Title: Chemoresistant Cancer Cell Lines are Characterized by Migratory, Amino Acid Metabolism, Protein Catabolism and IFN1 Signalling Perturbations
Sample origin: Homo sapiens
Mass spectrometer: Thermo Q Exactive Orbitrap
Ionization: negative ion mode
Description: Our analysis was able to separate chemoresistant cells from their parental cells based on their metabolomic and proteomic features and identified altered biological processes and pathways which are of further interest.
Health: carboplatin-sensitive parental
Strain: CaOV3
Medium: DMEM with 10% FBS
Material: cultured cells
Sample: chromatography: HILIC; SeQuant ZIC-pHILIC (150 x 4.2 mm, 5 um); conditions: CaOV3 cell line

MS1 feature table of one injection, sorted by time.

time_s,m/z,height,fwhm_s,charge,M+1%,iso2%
620,212.0079,1.3e6,10,-,-,-
620,323.0950,8.2e5,8,-,-,-
620,268.8877,2.1e6,44,-,-,-
620,130.1059,1.9e6,8,-,-,-
621,89.0124,3.3e6,8,-,-,-
621,320.9137,1.0e6,14,-,-,-
621,535.2894,1.0e6,18,-,-,-
621,242.9756,6.7e5,10,-,-,-
622,89.0461,2.1e6,19,-,-,-
622,159.0660,1.2e6,19,-,-,-
622,168.9563,1.2e6,37,-,-,-
623,138.8596,1.2e6,14,-,-,-
623,116.0714,1.0e6,96,-,-,-
623,199.1335,8.7e5,5,-,-,-
625,87.0085,3.9e6,61,-,-,-
625,115.0204,2.9e6,15,-,-,-
625,418.8426,2.3e6,50,-,-,-
625,266.8892,2.0e6,50,-,-,-
625,89.0385,1.3e6,19,-,-,-
626,88.6010,2.3e6,8,-,-,-
626,89.4498,2.2e6,13,-,-,-
626,203.8437,1.1e6,5,-,-,-
627,364.7873,2.2e6,15,-,-,-
627,381.6990,1.7e6,11,-,-,-
627,440.1417,1.2e6,16,-,-,-
628,218.0853,1.6e6,14,-,-,-
629,279.8507,3.0e6,53,-,-,-
629,368.7835,2.3e6,12,-,-,-
629,439.1378,5.2e6,19,-,-,-
629,291.1809,2.5e6,21,-,-,-
629,390.1338,1.8e6,11,-,-,-
629,228.9346,1.5e6,5,-,-,-
630,235.0391,3.5e6,7,-,-,-
630,316.7260,3.3e6,22,-,-,-
630,91.0310,1.3e6,9,-,-,-
630,494.7294,1.2e6,7,-,-,-
631,128.0714,3.9e6,8,-,-,-
631,348.8199,1.1e6,8,-,-,-
631,92.0672,7.8e5,28,-,-,-
632,127.9958,4.4e6,12,-,-,-
632,339.1223,3.7e6,27,-,-,-
632,368.9205,1.3e6,6,-,-,-
634,403.6607,1.6e6,18,-,-,-
634,376.1410,1.5e6,5,-,-,-
635,403.7981,5.0e6,14,-,-,-
635,216.9674,2.2e6,9,-,-,-
635,112.9854,1.6e6,36,-,-,-
635,115.0396,1.3e6,36,-,-,-
636,176.0558,2.7e6,10,-,-,-
636,218.9662,1.2e6,18,-,-,-
636,424.0659,1.2e6,7,-,-,-
637,128.0732,3.2e6,25,-,-,-
637,127.3050,3.2e6,10,-,-,-
637,128.7704,3.1e6,9,-,-,-
637,173.0566,2.0e6,12,-,-,-
637,381.6995,1.2e6,6,-,-,-
639,152.0017,2.0e6,8,-,-,-
639,91.0398,1.2e6,19,-,-,-
639,128.0763,2.0e6,7,-,-,-
639,409.7920,1.3e6,13,-,-,-
639,387.6930,1.1e6,7,-,-,-
639,263.0227,7.6e5,6,-,-,-
640,322.0005,1.2e6,20,-,-,-
641,276.7985,1.5e6,31,-,-,-
641,305.9004,1.4e6,20,-,-,-
642,257.1051,1.3e6,9,-,-,-
642,285.7993,9.0e5,6,-,-,-
643,259.1293,1.3e6,24,-,-,-
643,212.0174,1.1e6,5,-,-,-
643,129.0271,9.0e5,14,-,-,-
644,207.9673,1.4e6,24,-,-,-
644,198.8648,7.2e5,16,-,-,-
645,322.0416,3.8e6,10,-,-,-
646,128.0139,3.9e6,12,-,-,-
646,256.0934,1.9e6,13,-,-,-
646,321.0449,1.5e6,15,-,-,-
646,210.0109,1.2e6,14,-,-,-
647,116.0713,2.7e6,33,-,-,-
647,130.1012,2.6e6,11,-,-,-
647,130.0679,2.3e6,12,-,-,-
647,318.9158,2.2e6,14,-,-,-
647,316.9177,1.9e6,14,-,-,-
647,256.2359,1.7e6,12,-,-,-
647,452.0829,1.0e6,6,-,-,-
648,178.0714,3.3e6,15,-,-,-
648,450.0852,2.1e6,10,-,-,-
648,261.1813,2.0e6,10,-,-,-
648,137.1040,1.7e6,16,-,-,-
648,225.0063,4.7e6,12,-,-,-
648,128.7707,1.7e6,14,-,-,-
648,280.0625,1.5e6,29,-,-,-
648,221.8113,9.0e5,18,-,-,-
648,221.7888,8.7e5,16,-,-,-
649,494.1776,2.7e6,14,-,-,-
649,227.0044,2.2e6,13,-,-,-
649,131.0844,2.1e6,10,-,-,-
649,219.0193,1.1e6,10,-,-,-
650,138.8596,1.2e6,16,-,-,-
651,128.0608,2.1e6,14,-,-,-
651,130.1065,1.6e6,15,-,-,-
